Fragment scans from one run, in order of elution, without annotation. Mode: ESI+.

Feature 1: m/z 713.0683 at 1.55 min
short (0-5%)	52.986 53.032 97.896 124.112 131.920 230.048 237.254 351.008 375.803 389.057
medium (5-30%)	71.038 88.064 90.061 91.932 181.037 232.043 336.055 342.044 391.054 393.049
tall (30-100%)	177.044 179.041 283.050 285.048 287.045 338.051 340.048

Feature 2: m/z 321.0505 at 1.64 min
short (0-5%)	55.055 71.050 84.053 97.005 101.060 141.032 171.055 174.076 179.047 183.042 201.054 209.058 215.067 279.040
medium (5-30%)	113.000 127.016 165.031 196.046
tall (30-100%)	83.050 195.042 321.050

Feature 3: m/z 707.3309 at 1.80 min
short (0-5%)	59.061 88.113 91.933 104.107 152.071 192.067 210.113 253.095 299.141 313.117 329.149 345.145 373.181 374.143 389.167 403.131 403.241 477.193 493.217 508.207 523.226 525.245 557.268 611.248 612.253 643.276
medium (5-30%)	194.081 373.140 388.164 404.191 492.215 524.240 555.262 556.267
tall (30-100%)	403.187

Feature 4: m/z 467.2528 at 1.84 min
short (0-5%)	57.071 60.056 69.034 70.066 88.113 89.060 102.128 117.010 130.159 147.021 231.080 243.171 313.121 337.025 387.193 393.087 394.090 433.153 449.151
medium (5-30%)	83.050 165.032 175.016 331.131 377.093 395.103 451.166
tall (30-100%)	59.061

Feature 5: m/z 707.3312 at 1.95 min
short (0-5%)	86.097 88.113 91.929 104.108 148.077 152.071 194.082 210.114 253.095 285.122 295.962 297.124 329.152 359.161 373.180 374.144 389.170 389.980 403.132 493.215 508.204 525.241 611.250 643.278
medium (5-30%)	59.061 184.074 373.139 388.163 404.190 492.216 524.241 555.257 556.262
tall (30-100%)	403.187

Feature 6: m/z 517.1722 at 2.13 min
short (0-5%)	60.082 91.930 195.042
medium (5-30%)	103.132
tall (30-100%)	102.128 517.174

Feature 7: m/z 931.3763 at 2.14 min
short (0-5%)	195.042 438.197
medium (5-30%)	437.195 518.177
tall (30-100%)	517.174

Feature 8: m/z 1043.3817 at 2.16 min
short (0-5%)	127.016 148.998 189.031 195.042 219.039 227.068 249.050 323.138 423.191
medium (5-30%)	518.177 550.204
tall (30-100%)	517.174 549.200

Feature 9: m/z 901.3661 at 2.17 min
short (0-5%)	184.074 438.198
medium (5-30%)	437.194 488.167
tall (30-100%)	487.163

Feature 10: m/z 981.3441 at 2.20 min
short (0-5%)	181.027 195.042 519.186
medium (5-30%)	488.165 518.177
tall (30-100%)	487.163 517.174

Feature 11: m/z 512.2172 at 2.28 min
short (0-5%)	55.022 55.055 57.071 59.061 71.050 71.086 84.053 85.102 111.044 127.016 129.055 147.117 175.015 179.047 196.045 227.047 241.063 283.110 383.065 440.133
medium (5-30%)	113.000 165.031 181.026 189.031 245.094 313.121 369.184 496.196
tall (30-100%)	83.050 195.042 439.129 495.192

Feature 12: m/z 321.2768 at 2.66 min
short (0-5%)	51.895 57.071 59.061 65.080 88.113 91.931 98.876 139.074 149.024 156.118 168.938 210.155
medium (5-30%)	127.073
tall (30-100%)	209.151 321.277

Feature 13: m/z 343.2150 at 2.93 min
short (0-5%)	71.086 89.060 91.929 303.148
medium (5-30%)	302.145
tall (30-100%)	59.061 301.142

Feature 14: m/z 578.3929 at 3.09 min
short (0-5%)	59.061 60.082 91.932 104.108 185.077 502.327 521.344
medium (5-30%)	86.097 125.000 520.341
tall (30-100%)	184.074

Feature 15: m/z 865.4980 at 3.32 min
short (0-5%)	96.082 154.142 310.143 807.440
medium (5-30%)	91.929 112.112
tall (30-100%)	153.139

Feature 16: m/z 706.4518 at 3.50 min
short (0-5%)	57.071 59.061 83.050 88.113 91.930 161.096 163.112 175.017 188.084 189.032 219.175 237.113 349.097 638.420
medium (5-30%)	203.107 260.173
tall (30-100%)	259.170

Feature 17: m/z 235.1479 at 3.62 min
short (0-5%)	55.994 75.026 81.050 86.097 91.931 103.076 104.071 109.959 113.061 205.102 220.147
medium (5-30%)	118.123 159.066 194.154 221.128
tall (30-100%)	220.125 235.149

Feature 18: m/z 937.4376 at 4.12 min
short (0-5%)	96.854 104.107 184.073
medium (5-30%)	91.929 302.145 660.294
tall (30-100%)	301.142 659.289

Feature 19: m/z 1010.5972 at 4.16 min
short (0-5%)	91.931 184.074 289.161 374.255 374.353 629.094 656.434 660.294 661.799
medium (5-30%)	88.113 375.307 659.289
tall (30-100%)	374.304

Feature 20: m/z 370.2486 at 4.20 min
short (0-5%)	57.071 59.061 71.086 83.050 90.978 91.930 111.045 129.055 147.065 320.257
medium (5-30%)	101.060 335.275 370.249
tall (30-100%)	334.272

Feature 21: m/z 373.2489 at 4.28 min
short (0-5%)	59.061 81.071 88.113 91.929 91.934 98.051 119.917 122.967 194.893 233.206 320.256
medium (5-30%)	336.278 373.250
tall (30-100%)	334.272 335.276

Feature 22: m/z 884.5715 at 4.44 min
short (0-5%)	169.904 176.903 187.040 582.967
medium (5-30%)	86.097 91.933 125.000 216.139 217.105 866.565 867.577
tall (30-100%)	184.074

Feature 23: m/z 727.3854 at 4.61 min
short (0-5%)	83.050 88.113 127.056 473.012
medium (5-30%)	91.930 727.384
tall (30-100%)	59.061

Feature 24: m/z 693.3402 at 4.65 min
short (0-5%)	72.099 73.029 109.029 163.869 184.075 213.101 286.694 634.920
medium (5-30%)	91.931
tall (30-100%)	59.061

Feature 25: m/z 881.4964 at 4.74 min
short (0-5%)	83.049 128.109 170.137 224.077 618.219
medium (5-30%)	91.932 98.097 184.074 637.307 823.435
tall (30-100%)	169.134

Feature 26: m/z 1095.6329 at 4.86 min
short (0-5%)	86.097 91.933 104.108 125.000 427.364 1047.934
medium (5-30%)	184.074 428.307 692.317
tall (30-100%)	427.304 691.314

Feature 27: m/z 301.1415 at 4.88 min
short (0-5%)	89.060 102.092
medium (5-30%)	91.931 106.066
tall (30-100%)	301.142

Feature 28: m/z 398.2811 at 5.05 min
short (0-5%)	57.071 65.939 88.120 91.933 246.868 257.862 348.287 352.189
medium (5-30%)	59.061 363.307 398.280
tall (30-100%)	362.304

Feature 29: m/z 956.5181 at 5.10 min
short (0-5%)	91.927 104.108 154.925 172.837 185.077 428.196 570.270
medium (5-30%)	86.097 91.933 125.000 956.515
tall (30-100%)	184.074

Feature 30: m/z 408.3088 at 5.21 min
short (0-5%)	89.060 95.035 113.009 123.066 137.082 151.096 165.112 179.126 195.123 206.115 237.166 249.170 249.206 267.177 278.209 363.306
medium (5-30%)	108.043 122.058 136.074 150.089 164.105 178.120 192.136 206.152 220.168 222.180 236.162 248.162 251.181 266.173 362.304 406.293
tall (30-100%)	81.019 94.027 221.175 250.178

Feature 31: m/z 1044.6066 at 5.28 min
short (0-5%)	104.107 122.058 180.100 267.176 1008.507
medium (5-30%)	86.097 91.929 94.027 108.043 125.000 136.073 150.090 164.105 178.121 185.077 192.136 206.152 220.168 222.181 236.163 248.161 249.170 251.181 362.303 406.292 409.311 660.293 713.511 714.516
tall (30-100%)	81.019 184.074 221.175 250.178 266.173 408.309 659.289

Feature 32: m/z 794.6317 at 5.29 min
short (0-5%)	60.082 71.074 87.100 94.027 98.985 104.108 108.042 136.073 150.089 164.105 178.121 186.078 192.136 206.152 220.168 222.180 236.163 251.182 267.176 362.302 406.294 408.308 409.312 757.562 758.566 776.570
medium (5-30%)	81.019 86.097 125.000 185.077 221.175 250.178 266.173 775.570
tall (30-100%)	184.074

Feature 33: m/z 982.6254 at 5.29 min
short (0-5%)	91.933 125.000 163.039 163.112 188.084 204.110 219.175 389.158 555.227 611.284
medium (5-30%)	86.097 184.074 203.107 219.102 260.173
tall (30-100%)	259.170

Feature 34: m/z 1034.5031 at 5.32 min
short (0-5%)	91.931 98.985 104.107
medium (5-30%)	86.097 125.000 185.077 1034.500
tall (30-100%)	184.074

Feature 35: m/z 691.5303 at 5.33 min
short (0-5%)	91.934 110.988 125.919 157.068 166.988 238.054 301.142 378.265 379.265 453.302 457.939
medium (5-30%)	59.061 91.928 413.269
tall (30-100%)	691.531

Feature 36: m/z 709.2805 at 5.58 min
short (0-5%)	59.945 70.031 149.131 214.821 222.987 379.123 423.763
medium (5-30%)	91.929 91.934
tall (30-100%)	59.061 709.281

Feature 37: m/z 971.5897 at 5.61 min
short (0-5%)	71.073 87.059 98.985 100.006 107.956 185.078 219.176 259.170 265.705 322.876 334.163 355.283 385.201 529.278 719.414 825.153
medium (5-30%)	86.097 91.931 125.000 693.399
tall (30-100%)	184.074 971.588

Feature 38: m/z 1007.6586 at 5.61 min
short (0-5%)	109.872 185.078 201.013 220.011 503.764 825.244 916.041
medium (5-30%)	86.097 91.933 125.000
tall (30-100%)	184.074

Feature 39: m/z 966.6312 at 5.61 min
short (0-5%)	91.929 125.000 185.077 188.084 539.228 637.409
medium (5-30%)	86.097 184.074 203.107 260.173
tall (30-100%)	259.170

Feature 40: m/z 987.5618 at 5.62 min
short (0-5%)	127.075 160.018 246.191 639.776
medium (5-30%)	86.097 91.930 125.000
tall (30-100%)	184.074 987.565

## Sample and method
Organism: Homo sapiens
Instrument: Q-Exactive
Preparation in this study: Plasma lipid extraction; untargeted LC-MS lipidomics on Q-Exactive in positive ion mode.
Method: positive mode LC-MS, Q-Exactive
Material: plasma
Clinical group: normal control
Dataset: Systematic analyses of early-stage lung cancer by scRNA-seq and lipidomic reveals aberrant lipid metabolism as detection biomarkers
